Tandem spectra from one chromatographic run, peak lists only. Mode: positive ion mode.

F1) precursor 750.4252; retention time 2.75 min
+++, over 30%: 229.1437 | ++, 5 to 30%: 109.1018,135.0816,155.1028,173.1129,273.1738,383.2381,395.2345,421.2549,750.4308

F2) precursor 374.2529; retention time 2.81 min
+++, over 30%: 109.1004,119.0840,123.0798,135.0796,137.0951,151.0787,155.1046,203.1290,233.1547,305.2105

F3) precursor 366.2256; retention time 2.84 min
+++, over 30%: 285.1814,303.1949,313.1803,331.1890,349.1996 | ++, 5 to 30%: 191.1058,193.0531,207.0965,295.1687,366.2263

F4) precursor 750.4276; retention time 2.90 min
+++, over 30%: 229.1419,383.2388,750.4175 | ++, 5 to 30%: 109.0998,119.0856,155.1094,173.1178,395.2377,423.2694,461.2860

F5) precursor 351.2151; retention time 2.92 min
+++, over 30%: 207.0985,351.2110 | ++, 5 to 30%: 177.0554,184.0721,205.1206,208.1004,222.1216,275.2161,317.2040,333.1981

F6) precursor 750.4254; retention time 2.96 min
+++, over 30%: 229.1430 | ++, 5 to 30%: 109.0988,119.0828,155.1050,173.1170,241.1454,383.2407,395.2422,423.2712,750.4294

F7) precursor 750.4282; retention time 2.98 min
+++, over 30%: 229.1438,383.2389 | ++, 5 to 30%: 95.0885,109.1016,155.1070,227.1262,395.2441,423.2680,519.3336,750.4269

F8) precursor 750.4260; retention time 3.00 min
+++, over 30%: 229.1403,383.2408 | ++, 5 to 30%: 109.0983,155.1033,173.1153,241.1471,395.2416,423.2719,503.3367,750.4218

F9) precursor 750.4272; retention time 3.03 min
+++, over 30%: 229.1427 | ++, 5 to 30%: 109.0997,155.1038,173.1183,241.1442,383.2401,395.2397,423.2822,501.3217,750.4261

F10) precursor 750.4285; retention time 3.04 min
+++, over 30%: 229.1428 | ++, 5 to 30%: 109.0996,155.1046,241.1396,383.2436,395.2385,423.2758,503.3260,519.3292,750.4238

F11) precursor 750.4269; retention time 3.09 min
+++, over 30%: 229.1418 | ++, 5 to 30%: 109.1011,155.1066,173.1158,184.0723,241.1426,383.2405,395.2372,519.3286,750.4240

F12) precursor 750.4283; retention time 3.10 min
+++, over 30%: 229.1419 | ++, 5 to 30%: 155.1060,173.1178,241.1423,347.2213,383.2399,395.2410,423.2693,503.3372,750.4360

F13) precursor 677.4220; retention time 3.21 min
+++, over 30%: 333.2017,367.2069 | ++, 5 to 30%: 207.0952,334.2054,368.2099 | +, up to 5%: 135.0783,184.0747,208.1052,221.1140,365.2231

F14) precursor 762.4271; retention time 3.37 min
+++, over 30%: 241.1424 | ++, 5 to 30%: 119.0857,121.0993,184.0695,229.1367,395.2459,435.2625,473.2888,515.3282,762.4246

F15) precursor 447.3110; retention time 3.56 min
+++, over 30%: 184.0710,430.3035,431.3081 | ++, 5 to 30%: 291.1989,395.2961,411.2810,413.3116,415.2849,416.2909,429.2965

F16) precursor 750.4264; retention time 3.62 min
+++, over 30%: 229.1445,423.2694 | ++, 5 to 30%: 109.1002,155.1087,173.1216,184.0726,273.1806,503.3443,520.3301,750.4230

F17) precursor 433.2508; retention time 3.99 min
+++, over 30%: 375.1985,397.3111,415.3181 | ++, 5 to 30%: 119.0879,147.1137,161.1323,184.0724,207.1327,376.1959,416.3266

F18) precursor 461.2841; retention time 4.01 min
+++, over 30%: 375.1965 | ++, 5 to 30%: 93.0685,109.0994,184.0704,351.2312,443.2748,461.2851 | +, up to 5%: 145.1003,427.3135,444.2882

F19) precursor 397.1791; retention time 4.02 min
+++, over 30%: 397.1791 | +, up to 5%: 104.1049,151.1118,173.0984,184.0694,193.0956,226.1391,237.1666,301.1766,392.8159

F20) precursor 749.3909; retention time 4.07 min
+++, over 30%: 177.0531,375.1953 | ++, 5 to 30%: 163.0703,178.0572,376.2043 | +, up to 5%: 145.0266,161.0565,162.0628,184.0734,590.2056

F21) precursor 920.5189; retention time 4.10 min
+++, over 30%: 107.0856,119.0838,121.1020,159.1175,171.1166,227.1261,229.1387,273.1822,307.1841,920.5152

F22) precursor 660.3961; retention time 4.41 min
+++, over 30%: 269.1730,463.3023 | ++, 5 to 30%: 149.1299,270.1758,464.3046 | +, up to 5%: 159.1149,177.1271,195.1356,229.1438,481.3075

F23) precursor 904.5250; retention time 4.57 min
+++, over 30%: 93.0703,107.0861,109.1002,133.1019,149.0960,171.1145,229.1434,257.1868,273.1795,347.2180

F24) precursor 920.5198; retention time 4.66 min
+++, over 30%: 81.0697,93.0724,117.0679,131.0854,155.1084,229.1388,241.1439,267.1593,273.1768,920.5085

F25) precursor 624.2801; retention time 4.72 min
+++, over 30%: 105.0309,253.1599,277.1598,285.1845,295.1631,313.1748,407.2184,417.2019,435.2174 | ++, 5 to 30%: 267.1712

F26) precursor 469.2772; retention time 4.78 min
+++, over 30%: 93.0702,107.0841,109.0989,119.0806,121.1027,125.0939,131.0840,184.0755,347.2262,451.3170

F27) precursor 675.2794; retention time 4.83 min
+++, over 30%: 251.1419,253.1555,269.1540,281.1547,293.1487,371.1841,493.2304,553.2388 | ++, 5 to 30%: 237.1235,265.1592

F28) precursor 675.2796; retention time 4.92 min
+++, over 30%: 105.0319,175.1090,251.1413,269.1519,293.1508,311.1611,371.1810,433.1994,493.2242,553.2444

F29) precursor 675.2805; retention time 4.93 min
+++, over 30%: 105.0331,175.1122,269.1508,283.1673,311.1611,371.1849,493.2228,553.2391 | ++, 5 to 30%: 293.1517,415.1827

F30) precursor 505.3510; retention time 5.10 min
+++, over 30%: 488.3476 | ++, 5 to 30%: 109.1003,349.2381,399.2839,453.3347,469.3233,473.3284,474.3258,489.3526,505.3457

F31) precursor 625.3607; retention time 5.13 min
+++, over 30%: 445.2910,463.3040 | ++, 5 to 30%: 105.0675,184.0741,207.1140,353.2480,371.2518,389.2731,446.2984,464.3151

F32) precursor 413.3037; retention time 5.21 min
+++, over 30%: 413.3034 | ++, 5 to 30%: 184.0742,395.2893 | +, up to 5%: 95.0858,107.0797,121.0991,135.0788,273.1872,309.2237,377.2782

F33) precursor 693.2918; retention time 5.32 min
+++, over 30%: 105.0331,184.0733,253.1201,271.1266,293.1541,311.1631,329.1739,433.1931,451.2093,573.2419

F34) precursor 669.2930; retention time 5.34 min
+++, over 30%: 253.1564,271.1293,355.1880 | ++, 5 to 30%: 105.0326,267.1719,272.1373,295.1671,393.1669,477.2234,537.2423

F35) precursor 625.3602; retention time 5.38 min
+++, over 30%: 445.2905,463.3038 | ++, 5 to 30%: 315.1912,389.2691,446.2967,464.3051 | +, up to 5%: 107.0847,147.1203,184.0689,353.2492

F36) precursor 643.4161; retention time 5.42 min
+++, over 30%: 207.0975,333.2008 | ++, 5 to 30%: 206.1278,287.1606,315.1905,334.2044,445.2945,446.2937,463.3029,464.3008

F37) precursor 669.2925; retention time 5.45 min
+++, over 30%: 253.1576,295.1680,355.1893,537.2479 | ++, 5 to 30%: 267.1715,271.1311,327.1919,417.2027,477.2237,609.2635

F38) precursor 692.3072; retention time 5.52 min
+++, over 30%: 269.1537,311.1631,371.1866,493.2179,553.2310,615.2518,675.2781 | ++, 5 to 30%: 105.0317,251.1420,283.1675

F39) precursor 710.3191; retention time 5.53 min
+++, over 30%: 105.0328,225.1280,253.1215,271.1307,313.1415,331.1527,393.1677,453.1897,513.2077,635.2482

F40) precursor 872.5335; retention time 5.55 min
+++, over 30%: 119.0860,184.0737,229.1424,269.1758,275.1986,309.2054,333.2387,349.2362,365.2252,503.3300

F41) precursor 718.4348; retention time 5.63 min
+++, over 30%: 184.0738,229.1428,333.2419 | ++, 5 to 30%: 173.1153,259.2096,391.1893,487.3244,487.3386,487.3479,505.3579

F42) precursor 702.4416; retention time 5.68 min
+++, over 30%: 229.1418,333.2392,505.3517 | ++, 5 to 30%: 155.1035,173.1160,259.2051,293.2084,487.3465,488.3441,506.3605

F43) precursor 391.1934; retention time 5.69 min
+++, over 30%: 149.0220,391.1919 | ++, 5 to 30%: 167.0322,175.1489,179.1052,191.1165,227.0732,263.2315,335.1310 | +, up to 5%: 150.0252

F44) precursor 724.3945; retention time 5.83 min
+++, over 30%: 724.4025 | ++, 5 to 30%: 123.0783,301.0933,385.1817,597.2822,598.2872,637.3146,677.3322,677.3705,678.3807

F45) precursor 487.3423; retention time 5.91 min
+++, over 30%: 163.1129,453.3297,469.3242,470.3358,471.3437 | ++, 5 to 30%: 159.1113,181.1240,435.3188,451.3061,455.3210

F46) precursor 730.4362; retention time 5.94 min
+++, over 30%: 241.1420 | ++, 5 to 30%: 121.1011,133.0996,259.2014,275.1959,333.2403,475.3004,499.3354,515.3406,517.3534

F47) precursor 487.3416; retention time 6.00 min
+++, over 30%: 163.1103,181.1210,423.3235,469.3267,470.3362,487.3427 | ++, 5 to 30%: 109.0997,145.1006,165.0904,425.3395

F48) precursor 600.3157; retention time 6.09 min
+++, over 30%: 241.1440,253.1583,277.1576,285.1797,295.1664,313.1754,399.1920,407.2195,417.2014,583.2884

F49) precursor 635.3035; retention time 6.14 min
+++, over 30%: 105.0331,253.1567,277.1558,285.1834,295.1681,296.1715,313.1780,407.2196,408.2236,417.2033

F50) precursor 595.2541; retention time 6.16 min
+++, over 30%: 105.0338,177.0881,215.0741,283.1662,301.1734,329.1713 | ++, 5 to 30%: 205.0914,259.1365,311.1637,493.2290

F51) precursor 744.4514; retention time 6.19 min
+++, over 30%: 184.0713,255.1577,531.3615 | ++, 5 to 30%: 93.0668,275.1979,333.2420,409.2608,449.2844,513.3481,744.4481

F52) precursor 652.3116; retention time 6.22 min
+++, over 30%: 105.0336,267.1720,271.1685,285.1836,295.1691,313.1779,417.2038,435.2166,453.2252 | ++, 5 to 30%: 253.1570

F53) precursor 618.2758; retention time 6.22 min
+++, over 30%: 105.0341,253.1567,267.1745,268.1730,271.1664,277.1551,295.1700,407.2162,408.2290,417.2084

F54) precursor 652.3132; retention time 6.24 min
+++, over 30%: 267.1733,271.1687,285.1836,295.1678,313.1783,417.2051,435.2157,453.2262 | ++, 5 to 30%: 105.0326,253.1581

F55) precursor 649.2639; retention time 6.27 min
+++, over 30%: 253.1569,267.1742,295.1698,336.2182,355.1870,477.2242,537.2386 | ++, 5 to 30%: 105.0329,277.1562,327.1965

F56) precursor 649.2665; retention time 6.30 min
+++, over 30%: 253.1584,267.1732,295.1671,313.1781,335.2151,355.1874,477.2206,537.2488 | ++, 5 to 30%: 206.1301,336.2258

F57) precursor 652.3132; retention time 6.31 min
+++, over 30%: 267.1727,271.1681,285.1827,295.1682,313.1779,417.2035,435.2144,453.2245 | ++, 5 to 30%: 105.0327,253.1569

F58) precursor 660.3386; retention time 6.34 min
+++, over 30%: 267.1714,285.1860,295.1664,313.1785 | ++, 5 to 30%: 105.0320,225.1265,277.1547,383.2190,417.2056,435.2165

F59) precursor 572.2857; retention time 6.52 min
+++, over 30%: 285.1839,313.1775,495.2362 | ++, 5 to 30%: 105.0338,189.0886,217.0838,267.1717,295.1683,373.2000,496.2420

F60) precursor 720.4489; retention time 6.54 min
+++, over 30%: 184.0726,229.1417,423.2726,489.3619,720.4441 | ++, 5 to 30%: 227.1250,261.2194,335.2582,383.2379,424.2702

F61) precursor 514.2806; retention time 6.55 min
+++, over 30%: 315.1918,437.2277 | ++, 5 to 30%: 191.1066,201.0905,219.1003,269.1855,287.2025,297.1824,438.2312 | +, up to 5%: 231.1365

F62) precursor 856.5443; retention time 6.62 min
+++, over 30%: 121.1027,184.0736,229.1430,275.1967,349.2366,503.3352,543.3688 | ++, 5 to 30%: 269.1757,583.3926,641.4384

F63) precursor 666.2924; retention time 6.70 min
+++, over 30%: 105.0321,265.1559,277.1557,293.1461,294.1606,311.1661,433.2012,459.2054 | ++, 5 to 30%: 187.1108,266.1613

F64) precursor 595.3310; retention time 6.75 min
+++, over 30%: 209.1308,279.1752,297.1815,298.1869,357.2028,358.2064 | ++, 5 to 30%: 161.1338,255.1736,269.1844,418.2291

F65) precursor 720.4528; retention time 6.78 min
+++, over 30%: 229.1419,383.2395,489.3578 | ++, 5 to 30%: 227.1271,253.1543,261.2228,267.1751,295.1677,335.2540,507.3709

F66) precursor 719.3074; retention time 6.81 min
+++, over 30%: 184.0723,229.1437,253.1577,267.1737,295.1675,383.2408,489.3509,537.2488 | ++, 5 to 30%: 277.1592,477.2231

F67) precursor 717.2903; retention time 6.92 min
+++, over 30%: 105.0310,229.1415,251.1427,293.1546,353.1682,475.2121 | ++, 5 to 30%: 267.1658,311.1607,413.1930,595.2529

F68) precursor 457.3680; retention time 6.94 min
+++, over 30%: 439.3548,457.3651 | ++, 5 to 30%: 421.3403,422.3471,440.3580 | +, up to 5%: 109.1017,191.1458,261.1793,329.2482,397.3106

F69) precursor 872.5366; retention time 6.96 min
+++, over 30%: 107.0840,145.0993,159.1185,161.1293,229.1422,257.1916,259.2069,275.1968,333.2395,349.2387

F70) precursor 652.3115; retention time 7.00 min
+++, over 30%: 295.1689,313.1779,435.2154 | ++, 5 to 30%: 105.0342,215.1050,267.1731,285.1859,314.1830,417.2039,453.2288

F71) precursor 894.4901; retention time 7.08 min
+++, over 30%: 184.0717,894.4846 | ++, 5 to 30%: 91.0394,269.1826,299.1570,425.1678,625.3071,735.3992,736.3983,848.4485

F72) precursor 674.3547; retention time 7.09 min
+++, over 30%: 267.1725,285.1828,295.1658,313.1790,435.2148 | ++, 5 to 30%: 105.0314,277.1566,311.1645,415.2401,417.2074

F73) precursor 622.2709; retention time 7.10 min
+++, over 30%: 561.2418,622.2675 | ++, 5 to 30%: 379.1868,380.1899,439.2075,439.2476,440.2180,499.2283,500.2430,562.2377

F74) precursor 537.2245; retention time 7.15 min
+++, over 30%: 519.2087,537.2228 | ++, 5 to 30%: 242.2827,520.2184 | +, up to 5%: 195.0802,323.1220,325.1343,326.1483,357.1042,463.1481

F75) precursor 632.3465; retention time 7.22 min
+++, over 30%: 267.1706,271.1671,295.1674,313.1783,435.2133,453.2253 | ++, 5 to 30%: 105.0363,225.1252,253.1560,285.1792

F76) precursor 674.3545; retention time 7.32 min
+++, over 30%: 267.1729,285.1828,295.1681,313.1775 | ++, 5 to 30%: 105.0318,225.1271,277.1575,397.2351,417.2047,435.2138

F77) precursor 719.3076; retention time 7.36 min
+++, over 30%: 253.1580,267.1727,277.1573,295.1685 | ++, 5 to 30%: 105.0333,249.1615,417.2087,477.2269,537.2464,599.2632

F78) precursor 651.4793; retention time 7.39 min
+++, over 30%: 337.2338 | ++, 5 to 30%: 177.1237,338.2376 | +, up to 5%: 166.0930,195.1001,195.1357,221.1105,319.2213,320.2224

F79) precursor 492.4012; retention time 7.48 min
+++, over 30%: 147.1148,189.1629,207.1745,215.1767,423.3651,439.3625,440.3539,441.3669,457.3705,492.3952

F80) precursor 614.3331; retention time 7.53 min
+++, over 30%: 255.1746,279.1740,297.1834 | ++, 5 to 30%: 83.0525,147.1173,213.1274,237.1230,269.1888,401.2046,419.2245

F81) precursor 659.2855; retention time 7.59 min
+++, over 30%: 105.0334,253.1580,267.1733,295.1687,355.1896 | ++, 5 to 30%: 237.1270,277.1587,327.1944,477.2228,537.2474

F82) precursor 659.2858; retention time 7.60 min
+++, over 30%: 253.1584,267.1738,295.1682,355.1897,477.2262,537.2471 | ++, 5 to 30%: 105.0332,277.1576,327.1948,417.2047

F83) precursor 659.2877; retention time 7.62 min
+++, over 30%: 253.1590,267.1742,295.1684,355.1910,477.2278,537.2499 | ++, 5 to 30%: 105.0335,237.1271,327.1952,417.2058

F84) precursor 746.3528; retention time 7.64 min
+++, over 30%: 88.0761,253.1599,355.1906,537.2486,659.2779 | ++, 5 to 30%: 295.1706,327.1946,417.2072,477.2232,599.2698

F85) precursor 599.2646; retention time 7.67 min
+++, over 30%: 105.0325,253.1563,279.1733,280.1780,297.1847 | ++, 5 to 30%: 195.1164,211.1119,237.1251,251.1774,269.1890

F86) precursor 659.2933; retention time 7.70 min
+++, over 30%: 253.1588,295.1684,355.1903,537.2478 | ++, 5 to 30%: 105.0331,237.1261,267.1733,327.1942,417.2043,477.2261

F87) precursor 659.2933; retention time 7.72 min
+++, over 30%: 253.1589,295.1684,355.1904,537.2468 | ++, 5 to 30%: 105.0332,267.1731,277.1571,327.1939,417.2043,477.2254

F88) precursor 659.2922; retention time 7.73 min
+++, over 30%: 105.0332,253.1590,267.1738,295.1690,355.1904,537.2480 | ++, 5 to 30%: 277.1583,327.1950,417.2054,477.2262

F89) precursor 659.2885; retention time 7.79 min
+++, over 30%: 105.0331,253.1581,267.1731,295.1691,327.1948,355.1892,417.2047,537.2466 | ++, 5 to 30%: 277.1576,477.2245

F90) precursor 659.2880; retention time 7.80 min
+++, over 30%: 105.0331,253.1578,267.1736,295.1682,355.1889,417.2047 | ++, 5 to 30%: 277.1572,327.1938,399.1933,537.2460

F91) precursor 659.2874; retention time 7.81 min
+++, over 30%: 105.0327,253.1579,267.1734,295.1681,327.1924,355.1881,417.2036,537.2461 | ++, 5 to 30%: 477.2258,599.2630

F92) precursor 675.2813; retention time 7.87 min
+++, over 30%: 253.1572,267.1729,295.1680,313.1776,355.1896,417.2038,477.2282,537.2493 | ++, 5 to 30%: 277.1561,285.1815

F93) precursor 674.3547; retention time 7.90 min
+++, over 30%: 267.1736,285.1831,295.1671,313.1790 | ++, 5 to 30%: 105.0331,225.1255,277.1544,415.2455,417.2037,435.2146

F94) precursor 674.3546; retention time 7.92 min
+++, over 30%: 105.0334,267.1725,285.1851,293.1532,295.1684,313.1795,435.2157 | ++, 5 to 30%: 225.1269,311.1613,417.2090

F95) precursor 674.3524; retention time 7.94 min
+++, over 30%: 105.0328,267.1713,285.1839,293.1530,295.1653,311.1613,313.1776,417.2024,435.2137 | ++, 5 to 30%: 277.1564

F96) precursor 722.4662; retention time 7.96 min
+++, over 30%: 184.0723 | ++, 5 to 30%: 133.0847,185.0776 | +, up to 5%: 89.0608,177.1129,184.1102,229.1449,291.2273,383.2426,705.4807

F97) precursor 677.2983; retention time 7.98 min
+++, over 30%: 105.0330,253.1589,267.1745,285.1849,295.1688,313.1800,355.1901,417.2060,477.2270 | ++, 5 to 30%: 271.1686

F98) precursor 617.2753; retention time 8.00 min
+++, over 30%: 105.0322,267.1751,285.1842,295.1692,313.1766,417.2054,435.2124 | ++, 5 to 30%: 253.1620,271.1696,314.1804

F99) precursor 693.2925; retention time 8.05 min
+++, over 30%: 105.0325,121.0293,253.1569,267.1700,271.1672,295.1665,313.1775,355.1876,417.2015 | ++, 5 to 30%: 435.2142

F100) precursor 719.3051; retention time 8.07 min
+++, over 30%: 253.1557,267.1689,277.1578,295.1672 | ++, 5 to 30%: 105.0327,184.0673,235.1123,313.1780,355.1903,477.2276

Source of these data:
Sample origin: Euphorbia acanthothamnos
Acquired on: maXis
Preparation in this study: Frozen whole plants ground, extracted with ethyl acetate then acetonitrile under sonication, redissolved at 10 mg/ml in methanol/acetonitrile 3:7 with ammonium formate; qTOF maXis II, ESI positive, reverse phase C18.
This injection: extract: ethyl acetate then acetonitrile; setting: botanical garden greenhouse; method: LC-MS/MS reverse phase C18, ESI positive, qTOF maXis II; material: whole plant, pooled specimens
Study: Metabolomic profiles of 43 Euphorbia species
Repository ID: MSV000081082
